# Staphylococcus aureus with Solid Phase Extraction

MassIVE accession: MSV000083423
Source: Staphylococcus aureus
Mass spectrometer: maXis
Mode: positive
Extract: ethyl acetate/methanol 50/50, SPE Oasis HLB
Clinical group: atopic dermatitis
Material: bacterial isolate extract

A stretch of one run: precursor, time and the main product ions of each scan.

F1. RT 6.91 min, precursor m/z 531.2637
# Ion m/z  height %
246.996  14
263.049  25
264.056  7
319.093  12
322.731  15
341.321  12
356.343  12
372.240  17
375.160  13
464.209  7
528.351  12
531.266  100

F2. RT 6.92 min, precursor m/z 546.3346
# Ion m/z  height %
90.978  32
119.087  18
263.049  61
263.138  17
264.056  31
319.113  79
320.113  21
342.867  20
375.166  94
376.172  29
399.277  17
428.932  14
431.236  50
432.250  40
487.287  100
488.260  13
488.297  57
489.312  20
509.251  16

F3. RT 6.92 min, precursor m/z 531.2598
# Ion m/z  height %
310.046  6
531.254  100

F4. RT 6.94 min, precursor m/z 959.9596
# Ion m/z  height %
127.036  25
216.927  11
230.900  9
245.970  16
265.970  16
342.994  18
399.124  22
404.977  6
484.752  14
531.046  23
553.942  16
645.352  21
739.950  14
826.072  8
826.997  23
880.476  17
924.496  13
956.617  11
957.276  11
957.449  9
958.019  12
959.970  100

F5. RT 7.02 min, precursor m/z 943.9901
# Ion m/z  height %
341.135  15
361.243  24
402.993  21
532.899  14
747.749  15
899.784  21
943.999  100

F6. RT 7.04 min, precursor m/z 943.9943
# Ion m/z  height %
306.986  100
308.934  51
340.946  54
386.265  57
507.577  61
537.493  34
540.684  19
604.615  51
687.659  51
690.843  63
761.339  36
768.485  50
811.958  71
940.622  57
941.585  56

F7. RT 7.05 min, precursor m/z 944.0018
# Ion m/z  height %
409.780  9
684.857  11
734.864  11
798.010  5
888.407  8
918.979  8
941.360  11
944.005  100

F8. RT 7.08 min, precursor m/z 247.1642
# Ion m/z  height %
124.089  100
206.134  5
247.162  57

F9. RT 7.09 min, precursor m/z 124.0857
# Ion m/z  height %
84.053  16
124.087  100

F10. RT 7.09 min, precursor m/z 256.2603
# Ion m/z  height %
83.084  6
102.090  10
213.076  7
216.092  6
237.228  5
256.259  100

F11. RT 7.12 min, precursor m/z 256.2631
# Ion m/z  height %
95.087  11
103.077  10
163.156  8
187.167  3
254.215  8
256.259  100

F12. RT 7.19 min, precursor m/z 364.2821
# Ion m/z  height %
181.055  22
364.282  100

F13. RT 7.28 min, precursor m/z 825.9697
# Ion m/z  height %
101.096  16
236.953  16
264.890  11
279.953  13
315.894  17
339.886  15
380.893  10
383.252  15
395.288  5
541.826  7
552.938  12
561.933  26
567.138  5
581.915  8
693.946  5
716.013  7
733.766  4
790.983  7
822.048  9
825.966  100

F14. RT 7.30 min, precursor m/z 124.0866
# Ion m/z  height %
106.663  13
124.087  100

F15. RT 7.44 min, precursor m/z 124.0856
# Ion m/z  height %
93.363  11
124.087  100

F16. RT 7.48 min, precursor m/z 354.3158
# Ion m/z  height %
147.082  14
163.155  11
177.116  15
230.147  15
282.005  5
292.812  8
315.259  15
331.302  71
333.278  25
354.319  100

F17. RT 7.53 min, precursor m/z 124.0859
# Ion m/z  height %
98.517  8
124.086  100

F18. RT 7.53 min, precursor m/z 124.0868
# Ion m/z  height %
123.080  3
124.035  3
124.086  100

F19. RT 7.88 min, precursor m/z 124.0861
# Ion m/z  height %
123.094  8
123.966  11
124.015  11
124.033  11
124.086  100

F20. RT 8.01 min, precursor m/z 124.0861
# Ion m/z  height %
123.972  15
124.087  100
124.168  2

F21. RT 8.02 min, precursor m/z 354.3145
# Ion m/z  height %
135.086  13
138.852  19
147.088  17
216.918  12
230.141  17
231.090  19
253.290  12
297.351  11
313.290  31
314.298  14
331.300  100
331.921  13
332.305  25
334.310  9
334.738  5
350.868  11
354.316  84

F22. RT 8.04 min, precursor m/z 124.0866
# Ion m/z  height %
123.090  7
124.035  6
124.086  100

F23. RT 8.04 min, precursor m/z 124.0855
# Ion m/z  height %
123.088  9
123.963  3
124.058  9
124.086  100

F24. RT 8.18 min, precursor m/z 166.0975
# Ion m/z  height %
80.951  5
166.096  100

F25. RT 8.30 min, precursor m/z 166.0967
# Ion m/z  height %
165.113  33
166.096  100

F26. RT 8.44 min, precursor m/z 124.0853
# Ion m/z  height %
123.088  8
124.037  9
124.063  16
124.086  100

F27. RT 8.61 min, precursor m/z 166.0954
# Ion m/z  height %
85.634  5
166.094  100

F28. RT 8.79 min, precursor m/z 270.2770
# Ion m/z  height %
131.867  7
137.058  7
172.172  4
187.137  8
268.262  6
270.280  100

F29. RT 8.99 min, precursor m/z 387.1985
# Ion m/z  height %
188.037  23
218.065  14
349.125  23
372.154  13
385.259  33
387.202  100

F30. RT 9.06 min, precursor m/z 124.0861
# Ion m/z  height %
123.091  2
124.086  100

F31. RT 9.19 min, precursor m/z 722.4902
# Ion m/z  height %
196.002  5
251.045  6
285.934  5
307.108  8
309.287  5
327.044  4
327.080  32
328.087  5
383.106  3
383.141  28
384.143  7
385.119  4
424.286  6
439.202  43
440.213  10
495.268  50
496.265  8
551.325  33
551.497  8
552.326  14
552.483  5
607.372  27
608.410  11
609.413  5
617.622  4
662.990  3
663.291  5
663.353  4
663.390  10
663.449  100
664.450  30
665.458  9
685.359  3
685.439  27
685.493  3
686.449  5

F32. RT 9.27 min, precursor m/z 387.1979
# Ion m/z  height %
219.211  18
263.197  12
338.335  15
341.200  15
385.232  22
385.258  19
387.199  100

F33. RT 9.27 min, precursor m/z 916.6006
# Ion m/z  height %
183.062  4
185.036  3
189.075  5
197.077  5
232.925  6
253.239  3
255.097  3
256.093  3
256.969  4
258.953  3
275.066  3
300.266  6
319.920  3
323.151  3
327.247  4
347.093  10
365.102  4
405.135  7
406.130  5
411.937  5
416.249  4
437.186  3
453.941  3
533.334  3
569.522  3
586.410  4
645.351  36
646.343  12
673.384  12
674.382  12
675.381  5
789.931  3
790.023  3
904.378  3
911.657  3
916.610  100

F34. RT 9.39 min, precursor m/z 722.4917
# Ion m/z  height %
251.048  8
307.083  5
307.108  6
308.100  6
327.049  8
327.081  11
328.073  6
383.143  15
384.127  13
439.206  25
440.197  13
495.264  70
496.278  11
508.271  7
528.888  6
539.291  6
551.331  15
551.498  4
552.338  16
607.287  4
607.395  31
608.361  8
608.398  15
609.402  6
629.751  6
663.451  100
664.434  24
665.459  20
666.454  6
675.894  3
683.472  6
685.431  22
686.424  9
695.378  4
703.089  8
718.555  6

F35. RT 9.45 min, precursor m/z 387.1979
# Ion m/z  height %
273.018  10
341.184  14
387.198  100

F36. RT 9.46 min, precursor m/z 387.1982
# Ion m/z  height %
341.194  8
369.993  7
385.185  15
385.218  23
385.253  26
387.197  100

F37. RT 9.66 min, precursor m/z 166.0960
# Ion m/z  height %
166.029  12
166.097  100

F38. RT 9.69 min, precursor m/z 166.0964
# Ion m/z  height %
124.079  5
124.086  10
149.023  13
150.062  12
166.094  100

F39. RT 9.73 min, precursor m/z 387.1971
# Ion m/z  height %
181.080  19
255.114  19
312.131  12
339.349  9
341.181  19
348.973  5
371.210  20
385.215  21
385.262  20
387.195  100

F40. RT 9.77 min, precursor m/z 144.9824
# Ion m/z  height %
121.967  100
133.976  29

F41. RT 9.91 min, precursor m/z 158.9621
# Ion m/z  height %
90.976  100
158.963  6

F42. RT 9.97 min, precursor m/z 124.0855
# Ion m/z  height %
102.959  16
111.937  16
113.963  19
114.056  5
114.965  15
115.961  12
116.971  17
124.085  100

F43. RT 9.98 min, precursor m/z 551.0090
# Ion m/z  height %
92.942  39
95.008  73
115.963  100
119.957  50
133.968  26
134.979  29
155.971  39
159.981  37
176.967  33
188.899  28
206.933  31
216.947  25
227.928  39
229.926  30
236.959  47
250.953  37
261.820  37
289.927  26
290.925  29
291.961  29
319.948  40
320.928  27
321.937  34
362.927  26
380.892  72
411.938  27
416.766  31
442.977  28
504.950  26
506.759  29
526.987  46
537.480  48
538.000  51
538.955  37
541.872  31
543.896  25
